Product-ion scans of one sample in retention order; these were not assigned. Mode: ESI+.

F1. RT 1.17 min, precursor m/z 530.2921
m/z (Th)	530.290	402.226	385.218	360.192	270.185	261.115	245.135	244.114	244.092	243.106	240.129	227.097	227.070	226.084	216.098	214.111	202.081	185.062	171.104	164.036	157.091	155.109	147.078	133.061	130.052	129.097	118.075	102.052
Relative intensity	27	23	24	27	52	64	23	78	100	29	26	32	54	66	23	41	31	24	25	29	32	23	41	28	40	30	26	23

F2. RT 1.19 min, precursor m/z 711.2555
m/z (Th)	613.284	596.289	595.280	577.262	537.153	479.205	478.180	414.196	413.208	349.145	345.187	344.174	342.159	339.175	332.138	322.146	321.158	308.130	296.117	278.113	247.127	231.121	229.121	227.101	223.104	199.108	167.082	139.082
Relative intensity	46	17	26	27	17	14	18	30	93	26	21	100	16	15	23	16	80	19	54	12	17	14	13	41	14	17	22	18

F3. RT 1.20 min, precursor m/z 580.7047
m/z (Th)	574.262	572.243	484.188	470.176	453.170	449.177	391.155	374.092	373.150	328.106	314.094	286.151	285.172	262.110	256.085	245.124	245.086	244.123	244.088	241.077	227.069	202.130	201.124	199.092	171.073	147.078	134.066	130.051
Relative intensity	26	24	46	25	23	31	32	23	28	33	28	27	24	52	45	27	36	57	33	26	91	23	100	34	32	72	24	80

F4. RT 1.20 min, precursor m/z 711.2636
m/z (Th)	683.255	665.208	613.271	595.267	595.214	484.237	478.187	450.200	414.208	413.193	350.150	349.159	345.178	344.180	326.164	321.154	297.130	296.126	278.114	268.120	252.102	229.119	227.098	225.085	201.081	183.085	173.099	167.087
Relative intensity	16	17	32	50	17	16	17	17	40	99	34	28	18	100	18	43	15	40	16	18	20	19	36	25	14	14	14	35

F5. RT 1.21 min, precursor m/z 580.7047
m/z (Th)	484.205	481.145	458.679	380.137	366.114	329.124	295.108	286.143	263.105	262.101	256.087	245.132	245.078	244.129	244.094	229.117	228.098	209.079	202.126	201.125	199.068	189.084	186.061	185.058	147.077	141.101	130.049	120.080
Relative intensity	26	15	22	17	15	18	15	14	18	38	17	21	29	26	25	33	22	23	18	100	28	21	16	20	97	21	58	23

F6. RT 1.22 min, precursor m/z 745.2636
m/z (Th)	743.345	612.229	513.123	511.224	510.219	500.244	495.134	482.233	426.100	415.142	398.149	397.136	388.166	328.141	328.107	312.161	311.099	310.107	276.137	233.154	217.079	215.143	201.122	199.070	181.057	173.137	171.079	120.078
Relative intensity	23	30	40	22	55	47	29	30	46	60	26	100	21	25	50	22	20	19	22	36	52	25	40	45	34	22	29	48

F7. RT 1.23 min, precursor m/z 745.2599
m/z (Th)	513.110	511.244	510.234	500.220	496.116	495.116	457.181	426.094	416.180	416.149	415.131	397.142	330.119	329.127	328.110	310.102	297.043	284.155	282.117	261.123	217.077	201.122	199.064	183.103	171.072	140.014	130.052	120.079
Relative intensity	27	29	22	26	22	20	19	52	19	19	42	61	18	24	100	37	26	31	21	17	17	24	54	17	21	18	18	66

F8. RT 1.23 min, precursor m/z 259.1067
m/z (Th)	238.819	224.024	216.057	214.069	203.075	197.121	194.115	191.056	188.108	188.052	188.028	177.079	169.065	155.075	154.077	153.880	153.018	143.111	140.072	139.123	137.062	136.076	136.041	135.066	129.095	123.079	120.081	107.056
Relative intensity	12	16	12	10	17	14	11	7	16	9	10	15	16	47	46	12	12	15	18	16	5	100	14	16	13	22	20	33

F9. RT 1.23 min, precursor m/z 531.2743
m/z (Th)	455.142	381.127	357.193	300.117	299.141	299.123	297.054	286.128	270.147	254.092	245.099	244.123	240.151	240.103	231.098	223.006	217.125	211.135	198.126	184.122	173.124	157.113	148.072	147.075	142.072	130.042	129.061	101.071
Relative intensity	14	17	17	18	17	14	14	20	27	16	19	100	21	19	23	13	21	13	18	15	14	15	16	37	14	37	16	14

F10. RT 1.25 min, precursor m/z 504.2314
m/z (Th)	373.138	362.186	345.150	344.186	339.072	338.082	314.134	263.130	258.109	244.095	243.128	241.082	217.131	216.094	211.117	199.105	197.124	184.110	180.123	180.079	163.066	141.099	133.057	132.101	129.097	129.064	115.050	113.106
Relative intensity	35	18	19	30	27	19	31	18	18	100	54	25	18	41	21	23	28	17	19	27	19	26	45	18	19	36	21	20

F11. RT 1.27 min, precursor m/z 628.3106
m/z (Th)	628.306	482.194	385.154	341.214	315.205	315.184	315.121	314.114	286.135	245.167	244.164	244.125	238.123	230.134	227.157	227.131	226.150	201.126	201.089	183.125	183.070	173.099	148.115	147.112	130.085	129.100	104.053	101.109
Relative intensity	67	3	12	4	9	6	7	29	5	11	100	5	7	3	3	3	17	4	3	3	3	3	3	9	12	8	11	4

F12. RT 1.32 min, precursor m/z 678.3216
m/z (Th)	678.322	514.265	436.205	435.210	424.174	418.188	417.201	407.206	389.191	344.193	332.160	323.129	322.201	322.120	305.089	304.104	245.138	244.133	242.142	236.100	236.077	235.076	227.106	217.083	203.103	185.100	157.098	147.076
Relative intensity	34	12	19	60	11	25	71	30	12	12	21	23	13	67	17	98	22	100	11	16	15	26	20	21	12	13	25	14

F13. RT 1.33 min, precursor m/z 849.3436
m/z (Th)	849.342	717.310	716.306	590.233	589.260	588.251	571.230	570.247	560.268	542.214	475.177	475.121	457.155	439.139	375.186	374.120	358.156	358.121	346.121	344.135	262.098	245.077	244.100	242.152	231.096	217.091	203.107	140.067
Relative intensity	87	24	27	20	27	100	19	19	38	18	78	24	29	21	38	31	69	22	63	18	54	84	18	41	48	22	47	18

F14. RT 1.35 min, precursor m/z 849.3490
m/z (Th)	847.279	716.288	588.239	586.210	570.280	570.223	560.249	487.192	476.154	475.172	469.198	457.192	457.144	447.184	375.189	358.160	346.124	330.157	262.088	262.067	246.089	245.081	242.155	231.104	229.149	214.087	203.109	185.090
Relative intensity	13	23	49	11	24	16	14	17	18	100	10	10	12	21	27	13	45	10	23	17	12	33	22	20	13	9	11	10

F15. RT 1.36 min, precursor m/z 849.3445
m/z (Th)	849.352	717.320	698.298	603.224	589.276	588.239	570.234	560.250	476.170	475.162	457.148	448.172	447.152	375.181	358.159	346.117	344.192	330.115	328.106	262.102	246.074	245.077	244.085	243.138	231.099	225.119	217.082	101.069
Relative intensity	58	15	14	16	14	37	17	32	30	89	16	13	19	20	54	38	15	17	17	40	14	100	34	18	34	15	16	24

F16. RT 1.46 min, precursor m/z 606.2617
m/z (Th)	476.158	475.156	376.159	374.119	358.158	358.106	356.100	335.088	328.117	282.107	246.079	245.073	243.133	231.095	228.047	227.057	226.113	217.079	213.094	204.104	203.101	199.066	197.124	185.088	166.077	148.055	140.071	101.071
Relative intensity	15	16	14	24	22	16	17	20	22	14	15	56	25	52	16	15	17	93	13	15	100	16	20	27	13	18	38	28

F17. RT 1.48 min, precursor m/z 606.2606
m/z (Th)	604.286	475.173	406.983	376.166	363.085	358.164	356.092	349.157	347.117	345.072	335.101	333.093	317.079	263.097	245.074	244.129	243.128	231.094	230.113	229.124	227.060	218.079	217.083	213.085	203.101	185.093	168.066	129.100
Relative intensity	15	16	14	23	22	21	25	19	14	21	38	14	46	14	96	35	33	48	16	18	14	23	65	20	100	25	17	17

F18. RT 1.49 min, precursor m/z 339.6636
m/z (Th)	323.112	322.111	305.096	304.097	294.091	293.140	251.084	246.126	244.120	238.732	236.079	235.080	227.094	227.071	219.083	218.088	215.091	199.072	198.116	197.127	195.094	181.082	166.055	147.070	138.093	130.046	110.066	101.068
Relative intensity	34	94	28	89	16	27	11	18	12	14	21	100	26	10	24	14	11	12	19	15	11	15	14	18	11	15	23	25

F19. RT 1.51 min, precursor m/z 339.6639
m/z (Th)	323.113	322.115	306.096	305.129	305.100	304.106	299.093	294.120	277.080	276.109	253.120	247.089	244.131	235.084	233.102	219.083	217.069	203.069	193.069	190.050	168.021	166.082	161.067	147.081	138.064	130.046	124.040	104.055
Relative intensity	23	71	10	13	15	65	13	19	10	9	9	12	16	100	11	12	27	10	12	15	9	9	14	19	12	11	10	9

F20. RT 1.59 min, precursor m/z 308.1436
m/z (Th)	301.136	286.142	275.133	268.131	267.141	266.145	244.165	240.130	227.112	222.122	209.087	205.098	199.116	195.114	193.097	193.061	188.068	185.168	181.133	181.094	177.106	171.096	162.092	146.058	130.102	129.101	104.049	102.053
Relative intensity	13	23	13	23	16	14	30	54	22	25	14	34	19	45	36	14	58	13	30	21	13	13	14	21	16	100	26	17

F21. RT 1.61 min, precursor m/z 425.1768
m/z (Th)	402.126	346.125	338.103	328.118	327.127	314.174	304.107	303.113	253.129	251.148	246.073	245.074	231.093	227.061	217.116	215.132	213.089	203.099	197.142	197.124	183.146	181.062	168.066	149.061	140.067	134.048	130.048	102.052
Relative intensity	16	81	19	16	35	41	17	19	14	17	19	99	100	20	23	22	28	46	18	16	16	22	17	17	26	32	18	37

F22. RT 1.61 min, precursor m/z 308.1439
m/z (Th)	295.079	284.145	268.117	244.159	241.122	240.141	240.068	222.128	211.107	209.084	205.105	199.085	195.106	189.070	188.068	187.128	185.083	171.094	170.062	155.086	139.087	133.019	130.053	129.100	113.078	111.082	104.047	95.053
Relative intensity	19	30	28	20	42	63	19	60	53	57	43	24	33	33	45	17	29	18	18	17	22	19	17	100	17	18	17	26

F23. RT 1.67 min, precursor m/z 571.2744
m/z (Th)	539.229	428.212	408.164	368.146	367.165	339.165	331.171	322.193	322.142	313.161	286.102	269.093	268.095	259.112	258.111	241.103	240.097	228.094	201.125	200.057	199.078	188.111	187.109	187.061	185.058	143.115	125.073	115.085
Relative intensity	7	11	9	8	6	19	9	7	8	8	16	15	51	7	12	9	11	8	21	8	8	17	100	6	17	7	8	8

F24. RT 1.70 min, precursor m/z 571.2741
m/z (Th)	553.174	551.108	550.213	452.185	367.160	352.121	343.158	340.166	334.112	327.128	323.104	287.101	286.112	285.127	269.088	268.091	262.102	258.111	240.095	227.107	213.117	201.124	188.110	187.107	185.057	181.059	155.082	120.075
Relative intensity	9	9	8	9	15	12	15	9	15	12	8	10	18	8	13	50	10	19	30	12	12	23	24	100	24	14	8	10

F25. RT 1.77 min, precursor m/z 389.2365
m/z (Th)	309.069	308.087	306.132	270.098	258.140	229.143	227.096	225.155	220.136	219.140	217.122	195.039	192.044	187.171	173.124	171.109	171.079	156.077	155.151	155.095	143.114	143.058	138.068	136.070	129.101	120.067	118.079	112.083
Relative intensity	12	18	13	15	29	35	12	15	23	25	27	15	16	13	14	71	12	15	15	15	19	12	26	15	100	43	13	12

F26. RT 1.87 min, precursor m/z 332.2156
m/z (Th)	313.130	281.184	271.049	246.156	216.109	199.090	198.073	197.140	188.161	188.143	188.072	187.143	181.060	180.036	171.094	149.066	146.038	144.084	143.127	142.122	136.991	132.072	130.089	129.099	113.108	110.071	101.068	96.039
Relative intensity	10	10	10	9	8	10	9	10	11	12	23	100	9	8	10	10	8	12	8	15	9	13	14	11	20	10	18	8

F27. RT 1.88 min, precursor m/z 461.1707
m/z (Th)	447.203	349.083	298.052	278.099	249.098	247.110	240.139	227.066	214.242	211.113	205.097	201.088	200.125	195.077	187.106	171.106	169.059	167.077	166.090	160.095	155.075	140.064	130.051	129.099	127.089	114.073	102.069	102.049
Relative intensity	19	15	17	18	18	15	15	16	17	16	15	67	14	25	27	15	22	100	16	14	19	16	32	18	22	23	19	37

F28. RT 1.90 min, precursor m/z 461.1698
m/z (Th)	427.223	307.169	269.084	262.073	249.074	243.061	241.079	233.112	229.168	229.080	212.105	201.098	197.126	195.042	184.075	183.085	168.088	167.084	167.037	157.117	155.078	147.071	131.090	130.059	129.098	129.065	102.058	96.082
Relative intensity	9	9	8	8	8	10	9	9	10	9	10	27	9	8	8	10	8	100	9	10	11	10	11	15	16	10	18	9

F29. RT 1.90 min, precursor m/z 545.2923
m/z (Th)	488.754	415.699	344.157	330.133	299.204	284.160	284.136	270.142	268.163	259.088	258.099	258.067	248.126	244.127	227.102	226.121	226.078	217.122	214.110	212.108	198.142	196.069	187.143	147.073	132.106	130.057	115.082	110.068
Relative intensity	9	8	9	9	8	9	8	8	10	18	12	8	12	100	12	14	10	8	9	10	8	9	8	10	8	10	13	10

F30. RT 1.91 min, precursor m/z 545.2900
m/z (Th)	514.100	373.166	345.177	344.146	330.176	327.153	296.154	276.123	258.112	245.140	244.129	240.093	227.117	226.115	216.100	214.108	213.078	197.126	187.107	173.130	171.077	167.078	153.068	147.075	141.090	136.075	102.050	100.078
Relative intensity	7	13	11	9	7	9	16	12	16	7	100	11	8	17	7	11	11	10	13	18	8	7	8	22	9	10	7	10

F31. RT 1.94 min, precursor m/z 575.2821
m/z (Th)	429.235	429.210	428.205	331.162	312.143	305.139	294.155	270.104	268.085	245.130	244.107	234.104	234.020	226.111	217.131	217.096	217.070	199.062	198.119	187.148	187.107	187.071	184.111	147.079	142.083	141.099	120.080	115.084
Relative intensity	15	15	100	39	15	15	17	19	18	36	25	17	16	41	89	15	23	17	37	22	58	16	14	16	17	14	71	43

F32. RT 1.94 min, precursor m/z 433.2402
m/z (Th)	433.242	405.255	374.154	353.064	337.126	336.187	332.179	320.214	303.147	286.152	260.091	259.110	239.132	235.085	234.091	231.110	229.157	225.993	223.151	215.035	210.117	204.091	195.079	187.102	176.132	159.114	138.050	136.072
Relative intensity	100	11	16	14	11	37	14	15	14	11	14	18	20	18	15	30	14	15	14	12	12	16	15	24	12	13	21	25

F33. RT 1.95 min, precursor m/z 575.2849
m/z (Th)	429.210	428.211	360.136	357.173	343.099	331.160	323.157	313.138	258.123	256.095	245.118	244.124	242.077	234.108	230.138	228.129	226.119	218.074	217.132	217.084	211.115	203.104	199.122	173.131	130.049	129.100	121.089	120.079
Relative intensity	43	100	15	16	15	78	18	14	18	14	29	28	17	24	14	38	58	17	98	64	14	34	14	20	21	14	19	61

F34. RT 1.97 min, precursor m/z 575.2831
m/z (Th)	575.278	572.227	468.216	433.254	429.210	428.214	332.170	331.157	323.158	305.198	284.161	274.143	246.127	245.126	244.091	234.105	226.115	217.123	217.081	216.088	198.131	195.107	189.093	166.083	156.098	147.070	126.051	121.078
Relative intensity	56	14	13	13	30	100	36	95	18	16	15	17	19	44	17	19	61	21	18	14	16	15	18	16	14	15	17	27

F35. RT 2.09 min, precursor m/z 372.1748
m/z (Th)	338.128	326.177	288.090	259.114	257.081	251.151	251.036	244.063	240.993	240.144	231.068	229.079	206.046	199.193	197.130	197.101	195.139	185.161	185.061	167.117	156.075	148.067	140.005	137.102	130.069	129.107	129.061	112.081
Relative intensity	19	20	19	17	20	16	24	17	16	19	26	17	16	19	100	21	22	39	17	17	19	24	17	22	34	45	24	19

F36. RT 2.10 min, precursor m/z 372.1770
m/z (Th)	315.061	299.048	267.109	246.184	240.152	240.127	223.149	221.098	220.143	199.199	199.177	198.133	197.126	195.151	187.067	183.040	179.078	176.082	171.104	148.057	129.097	129.058	120.077	117.062	116.013	112.092	102.051	96.037
Relative intensity	15	20	17	16	15	14	17	13	19	15	22	25	100	13	15	13	15	20	15	43	25	18	13	13	16	19	13	14

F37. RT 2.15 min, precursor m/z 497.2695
m/z (Th)	394.243	380.114	357.142	315.052	292.092	268.150	253.087	242.151	235.080	231.115	230.112	226.116	219.067	213.085	209.097	181.105	156.081	155.079	148.110	148.056	138.072	136.076	135.859	133.058	129.095	127.085	120.077	110.070
Relative intensity	8	7	7	7	7	10	8	8	11	13	100	9	7	19	10	7	10	42	8	8	7	7	8	24	7	38	8	27

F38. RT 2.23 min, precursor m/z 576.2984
m/z (Th)	573.312	471.246	470.237	431.169	429.212	428.211	420.221	405.720	363.177	350.204	332.161	331.160	323.174	315.149	314.167	296.160	266.120	246.129	245.125	234.105	226.119	218.137	217.132	215.133	195.111	183.156	126.055	120.084
Relative intensity	16	9	11	9	21	100	10	13	18	12	15	38	9	9	53	7	12	8	57	8	17	14	79	16	9	8	9	24

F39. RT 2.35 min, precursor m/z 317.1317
m/z (Th)	293.070	288.186	254.995	238.129	229.154	228.090	216.095	197.127	181.102	175.119	173.125	159.116	159.104	159.057	158.099	148.058	143.115	142.085	136.085	130.098	130.049	129.104	128.105	126.048	120.079	116.069	110.069	102.058
Relative intensity	15	16	12	12	14	21	20	13	17	20	100	13	12	18	15	33	16	75	13	21	14	17	16	13	20	14	18	22

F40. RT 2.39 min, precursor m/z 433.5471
m/z (Th)	413.159	391.179	389.169	388.673	388.169	374.170	363.186	356.168	350.140	349.160	324.137	318.160	314.172	310.145	296.159	286.153	285.106	268.139	266.125	252.170	235.130	222.120	221.106	217.119	204.083	183.146	116.074	110.072
Relative intensity	49	14	15	32	100	37	23	21	11	14	26	11	11	49	17	32	36	11	12	12	11	12	31	47	13	22	14	36

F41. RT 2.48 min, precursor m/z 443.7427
m/z (Th)	391.164	363.177	342.177	335.683	316.188	315.178	314.166	294.123	273.160	266.128	241.083	236.121	235.118	229.150	227.105	217.116	217.081	215.139	213.082	203.142	201.066	199.107	195.072	181.099	173.131	171.074	166.058	129.102
Relative intensity	22	62	36	20	30	17	67	16	16	19	25	32	100	19	22	92	17	40	35	24	17	37	18	17	18	21	26	20

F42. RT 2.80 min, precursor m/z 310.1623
m/z (Th)	308.095	300.196	300.157	290.089	279.113	252.123	251.114	249.099	245.172	245.124	244.164	235.143	226.151	217.133	212.135	207.092	206.096	203.119	199.108	183.145	175.093	147.110	136.069	130.084	130.050	129.101	120.079	104.057
Relative intensity	10	6	7	6	16	15	33	6	8	8	100	5	13	46	6	7	29	15	9	6	7	30	7	17	23	16	22	24

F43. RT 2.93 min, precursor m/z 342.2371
m/z (Th)	230.154	229.152	211.142	183.147	120.078
Relative intensity	17	100	4	11	3

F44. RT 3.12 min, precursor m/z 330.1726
m/z (Th)	279.141	268.168	261.138	246.126	245.160	245.112	228.165	227.104	225.098	217.132	213.143	208.068	198.133	197.100	195.112	185.164	183.145	171.110	170.093	169.098	166.060	148.074	148.044	143.117	141.104	120.084	116.069	115.082
Relative intensity	15	23	16	15	13	100	13	16	73	98	12	9	11	21	14	20	11	17	11	26	10	16	9	33	18	38	37	10

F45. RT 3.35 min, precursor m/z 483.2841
m/z (Th)	440.254	426.280	426.237	421.279	417.753	409.242	392.239	391.235	316.186	313.146	312.191	308.197	294.176	280.211	230.117	229.154	217.137	216.145	215.139	212.147	212.104	211.145	199.108	195.115	184.158	183.151	169.133	126.056
Relative intensity	3	3	3	4	3	13	3	7	6	4	6	15	5	3	8	3	5	8	100	4	4	15	4	4	3	24	4	3

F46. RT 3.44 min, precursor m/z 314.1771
m/z (Th)	303.149	302.145	263.133	252.149	251.121	246.134	245.128	245.067	229.152	229.102	228.178	218.140	217.131	217.086	195.110	189.139	185.083	183.063	178.128	176.066	158.098	156.094	155.081	127.080	127.062	120.083	116.071	103.044
Relative intensity	3	14	4	8	2	4	72	3	12	4	3	18	100	6	3	2	2	2	3	3	3	3	32	3	3	8	5	3

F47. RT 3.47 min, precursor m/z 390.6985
m/z (Th)	383.171	382.185	367.165	366.167	356.217	344.174	340.190	340.134	285.108	267.088	247.130	245.132	243.131	229.153	229.115	227.094	217.130	199.098	183.139	171.142	171.122	171.104	170.048	143.118	120.077	116.070	110.066	100.044
Relative intensity	23	28	25	40	23	56	21	43	33	60	37	26	74	21	40	88	69	35	37	27	23	21	24	100	20	23	39	21

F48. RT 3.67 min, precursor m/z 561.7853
m/z (Th)	486.264	430.716	373.224	365.218	360.197	340.171	263.134	246.111	245.130	240.183	236.136	235.143	231.119	231.097	230.114	229.152	227.101	217.131	217.089	213.092	211.139	198.126	183.155	171.159	171.079	155.081	136.076	120.081
Relative intensity	12	37	14	18	16	12	21	11	46	15	11	86	17	23	77	14	12	78	15	11	11	11	18	13	13	22	100	15

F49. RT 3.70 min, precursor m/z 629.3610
m/z (Th)	629.370	475.296	400.200	399.207	329.225	328.222	302.148	284.132	274.161	256.147	252.147	245.146	245.121	244.129	231.174	230.101	229.149	227.120	227.093	226.118	218.146	217.140	212.145	211.141	184.143	183.146	155.080	127.084
Relative intensity	15	15	12	31	16	91	13	37	15	11	10	14	19	20	39	14	31	10	12	12	11	12	22	82	19	100	63	43

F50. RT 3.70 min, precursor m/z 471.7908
m/z (Th)	459.259	431.303	422.220	399.200	343.147	334.181	329.174	326.652	292.335	279.138	263.133	251.143	246.121	245.123	236.151	235.144	229.148	217.129	212.095	211.134	198.062	183.147	178.130	169.134	155.078	136.072	116.068	110.064
Relative intensity	35	22	24	47	27	39	26	22	21	22	25	51	23	81	31	61	39	28	36	21	24	44	21	39	24	84	100	40

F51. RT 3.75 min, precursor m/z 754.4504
m/z (Th)	395.290	395.249	367.260	365.217	361.228	361.185	360.281	360.188	344.173	297.186	296.192	296.141	284.071	263.136	263.096	245.121	231.111	229.143	229.103	217.130	215.131	213.079	203.113	197.126	195.114	183.144	169.128	136.073
Relative intensity	12	24	9	10	16	42	13	100	9	15	49	13	9	30	13	10	9	17	9	21	23	12	8	49	9	11	13	9

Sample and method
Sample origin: Vibrio mediterranei
Acquired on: maXis
Method: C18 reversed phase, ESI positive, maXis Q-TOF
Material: bacterial culture
Treatment: monoculture
Setting: 20 °C
Title: Metabolomes from O. patagonica - V. mediterranei - V. coralliilyticus co-cultures
